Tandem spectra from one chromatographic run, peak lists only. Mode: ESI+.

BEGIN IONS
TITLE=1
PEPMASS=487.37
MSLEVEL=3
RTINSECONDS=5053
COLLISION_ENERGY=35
191.1484 149
218.2815 316
271.3018 135
290.3863 999
304.3860 87
333.1420 194
333.7802 190
363.4193 208
443.6113 387
444.3458 726
END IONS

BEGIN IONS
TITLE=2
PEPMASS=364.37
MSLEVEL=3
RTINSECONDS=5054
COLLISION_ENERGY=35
121.8588 353
131.6999 279
146.9346 217
161.1330 279
162.1036 246
207.0317 290
218.2771 395
272.5092 215
334.3537 255
346.1843 999
END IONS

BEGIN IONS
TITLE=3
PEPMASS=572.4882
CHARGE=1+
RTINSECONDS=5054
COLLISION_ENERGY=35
299.2631 185
327.3193 655
355.2958 146
383.2789 369
411.4377 317
439.4869 999
END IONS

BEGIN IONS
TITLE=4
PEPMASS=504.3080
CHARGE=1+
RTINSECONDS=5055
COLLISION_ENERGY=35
289.2298 38
363.4131 369
443.2263 44
444.3701 55
461.1150 22
486.3305 739
487.3522 999
END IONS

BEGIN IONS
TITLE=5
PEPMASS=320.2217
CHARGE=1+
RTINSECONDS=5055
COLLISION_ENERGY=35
120.0036 134
165.9999 999
274.0958 81
302.1651 198
END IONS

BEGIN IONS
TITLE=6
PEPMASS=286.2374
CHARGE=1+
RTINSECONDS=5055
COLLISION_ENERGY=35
85.9446 38
131.9535 575
133.0639 332
240.1210 61
241.0864 308
268.0747 86
269.1255 999
END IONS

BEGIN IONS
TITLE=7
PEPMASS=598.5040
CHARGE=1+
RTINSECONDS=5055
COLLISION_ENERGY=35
299.2634 655
327.2964 244
355.3683 609
381.3690 284
409.4996 412
437.5067 858
465.4779 999
528.0489 149
580.3289 208
581.5261 691
END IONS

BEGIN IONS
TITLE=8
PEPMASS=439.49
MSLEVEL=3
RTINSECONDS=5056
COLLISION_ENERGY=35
134.9444 420
154.6260 743
165.0539 141
182.6332 649
183.4237 143
210.7197 999
239.4030 486
285.3007 212
END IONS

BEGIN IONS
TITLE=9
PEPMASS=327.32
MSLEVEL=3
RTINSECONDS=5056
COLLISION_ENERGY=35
94.8201 267
99.0413 566
154.9922 999
218.4304 102
END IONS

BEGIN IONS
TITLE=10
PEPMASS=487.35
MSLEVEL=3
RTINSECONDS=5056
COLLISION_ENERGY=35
163.0149 125
234.4737 472
271.2904 156
272.4832 106
289.3951 116
290.3293 436
364.2395 185
375.3124 84
381.3571 89
444.5144 999
END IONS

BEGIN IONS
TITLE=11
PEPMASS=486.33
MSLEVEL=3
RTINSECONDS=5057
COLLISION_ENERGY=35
155.1166 171
159.0934 85
265.2117 78
270.9874 255
289.1482 752
332.3423 501
333.5247 338
377.5258 214
388.1165 110
443.3113 999
END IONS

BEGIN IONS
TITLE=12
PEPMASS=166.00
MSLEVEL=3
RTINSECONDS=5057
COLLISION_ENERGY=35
119.9479 999
148.9914 69
END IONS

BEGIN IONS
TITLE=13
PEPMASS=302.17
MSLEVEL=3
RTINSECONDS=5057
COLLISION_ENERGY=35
119.8878 108
147.8024 72
273.9791 999
274.7020 37
END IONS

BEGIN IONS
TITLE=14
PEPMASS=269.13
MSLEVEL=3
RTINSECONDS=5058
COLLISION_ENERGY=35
173.0982 26
239.9555 70
241.0495 999
251.1732 50
END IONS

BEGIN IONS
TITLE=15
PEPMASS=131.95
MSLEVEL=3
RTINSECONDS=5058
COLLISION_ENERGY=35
85.9724 999
END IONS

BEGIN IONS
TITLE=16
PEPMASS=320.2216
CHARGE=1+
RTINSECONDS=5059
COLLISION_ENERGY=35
119.9807 164
165.9930 999
274.0731 74
302.1020 258
END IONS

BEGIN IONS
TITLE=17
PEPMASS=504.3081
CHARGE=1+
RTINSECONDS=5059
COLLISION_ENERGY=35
289.3178 21
363.3463 419
364.3767 454
443.2971 65
444.4140 78
462.2850 30
486.2624 579
487.2937 999
END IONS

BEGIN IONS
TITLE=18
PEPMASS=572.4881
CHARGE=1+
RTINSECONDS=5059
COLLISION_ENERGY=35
299.2724 182
300.3422 228
327.2006 800
328.2570 377
355.3058 191
383.3940 390
411.3568 258
412.4926 381
439.3602 999
440.5128 953
END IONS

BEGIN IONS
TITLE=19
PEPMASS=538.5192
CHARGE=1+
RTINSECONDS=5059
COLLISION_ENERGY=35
371.4307 27
392.2963 31
439.4625 21
484.9048 59
515.6870 38
520.4731 999
521.2524 41
END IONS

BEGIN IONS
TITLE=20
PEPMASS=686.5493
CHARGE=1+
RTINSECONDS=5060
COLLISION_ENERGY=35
383.4738 999
409.3367 550
521.4617 555
537.1417 610
603.3277 359
615.5694 471
636.9708 354
650.3487 344
668.3149 403
669.2134 608
END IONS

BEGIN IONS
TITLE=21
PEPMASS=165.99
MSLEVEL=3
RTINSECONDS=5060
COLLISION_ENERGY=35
120.0204 999
148.9449 83
END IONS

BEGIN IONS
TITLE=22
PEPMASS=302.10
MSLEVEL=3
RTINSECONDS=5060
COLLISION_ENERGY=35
120.0377 65
273.4037 170
274.0787 999
END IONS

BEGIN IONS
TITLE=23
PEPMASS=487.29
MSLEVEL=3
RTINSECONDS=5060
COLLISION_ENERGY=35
155.1306 101
191.0483 73
272.2174 339
289.3643 215
290.2934 662
333.6512 128
443.3001 104
444.2786 999
460.0123 54
469.6159 115
END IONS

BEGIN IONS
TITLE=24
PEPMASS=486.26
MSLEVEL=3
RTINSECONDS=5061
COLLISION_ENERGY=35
149.4337 260
179.0616 931
271.3094 219
332.4445 133
347.0587 86
388.6313 713
443.0849 999
457.5657 145
END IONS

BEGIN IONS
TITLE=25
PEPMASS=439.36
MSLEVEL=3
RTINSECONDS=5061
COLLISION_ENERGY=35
219.8332 999
END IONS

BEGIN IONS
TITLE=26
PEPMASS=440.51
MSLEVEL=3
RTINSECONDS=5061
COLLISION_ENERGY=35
183.2702 999
193.9504 340
END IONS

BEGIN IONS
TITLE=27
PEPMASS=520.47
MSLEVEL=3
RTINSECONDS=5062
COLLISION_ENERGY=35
236.1876 57
256.3663 59
264.3644 999
282.5417 54
338.8400 42
490.5884 230
502.4899 507
503.1163 20
END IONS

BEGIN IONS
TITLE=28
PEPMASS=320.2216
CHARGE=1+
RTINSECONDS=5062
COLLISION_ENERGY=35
119.9504 150
165.9946 999
274.0641 116
302.1560 284
END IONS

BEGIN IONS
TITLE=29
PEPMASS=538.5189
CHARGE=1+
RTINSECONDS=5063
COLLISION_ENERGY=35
520.4260 999
521.5616 76
END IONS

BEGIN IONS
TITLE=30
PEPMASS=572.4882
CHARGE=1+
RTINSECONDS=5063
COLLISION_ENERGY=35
299.1136 228
327.3098 756
328.2861 315
355.3381 200
383.3641 406
384.3583 143
411.4125 365
412.5010 170
439.3784 999
440.4256 474
END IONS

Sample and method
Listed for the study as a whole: food metagenome, blank sample
Instrument: LTQ-FT (Thermo Fisher Scientific)
Sample: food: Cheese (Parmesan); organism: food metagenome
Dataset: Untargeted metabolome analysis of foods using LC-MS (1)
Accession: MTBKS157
